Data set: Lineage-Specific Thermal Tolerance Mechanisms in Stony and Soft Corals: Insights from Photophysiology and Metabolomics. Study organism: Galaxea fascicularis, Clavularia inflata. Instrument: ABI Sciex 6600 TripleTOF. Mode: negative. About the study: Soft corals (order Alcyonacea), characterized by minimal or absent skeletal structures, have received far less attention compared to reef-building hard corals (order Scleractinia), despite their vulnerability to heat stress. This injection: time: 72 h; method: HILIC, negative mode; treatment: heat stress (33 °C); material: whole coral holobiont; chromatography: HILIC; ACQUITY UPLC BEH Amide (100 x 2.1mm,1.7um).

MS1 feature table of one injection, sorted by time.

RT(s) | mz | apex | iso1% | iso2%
167 | 434.300 | 4.9e3 | - | -
167 | 587.344 | 4.0e3 | 41 | -
167 | 361.062 | 3.3e3 | - | -
167 | 716.176 | 3.1e3 | - | -
167 | 159.029 | 2.5e3 | - | -
168 | 673.132 | 1.8e4 | 54 | 65
168 | 628.417 | 1.2e4 | 41 | -
168 | 359.069 | 9.4e3 | - | -
168 | 154.044 | 8.8e3 | - | -
168 | 738.357 | 7.9e3 | 29 | -
168 | 579.336 | 7.8e3 | - | -
168 | 774.329 | 5.8e3 | - | -
168 | 772.332 | 4.8e3 | - | -
168 | 364.211 | 4.6e3 | - | -
168 | 417.001 | 4.3e3 | - | -
168 | 790.310 | 4.0e3 | 46 | 39
168 | 419.000 | 3.9e3 | - | -
168 | 307.091 | 3.8e3 | - | -
168 | 133.886 | 3.8e3 | - | -
168 | 788.311 | 3.6e3 | - | -
168 | 714.392 | 3.3e3 | - | -
168 | 373.043 | 2.8e3 | - | -
168 | 776.331 | 2.5e3 | - | -
169 | 398.195 | 3.0e4 | 30 | -
169 | 527.250 | 3.0e4 | 31 | -
169 | 561.327 | 1.1e4 | 35 | -
169 | 305.079 | 7.2e3 | - | -
169 | 682.211 | 5.3e3 | 57 | -
169 | 393.106 | 4.3e3 | - | -
169 | 788.177 | 3.9e3 | - | -
169 | 367.060 | 2.6e3 | - | -
170 | 357.125 | 2.5e4 | 19 | -
170 | 261.146 | 6.3e3 | - | -
170 | 236.092 | 5.8e3 | - | -
170 | 391.103 | 4.7e3 | - | -
170 | 376.132 | 3.3e3 | - | -
170 | 698.521 | 1.0e4 | 41 | -
170 | 321.093 | 4.7e3 | - | -
170 | 462.992 | 3.0e3 | - | -
170 | 355.985 | 2.8e3 | - | -
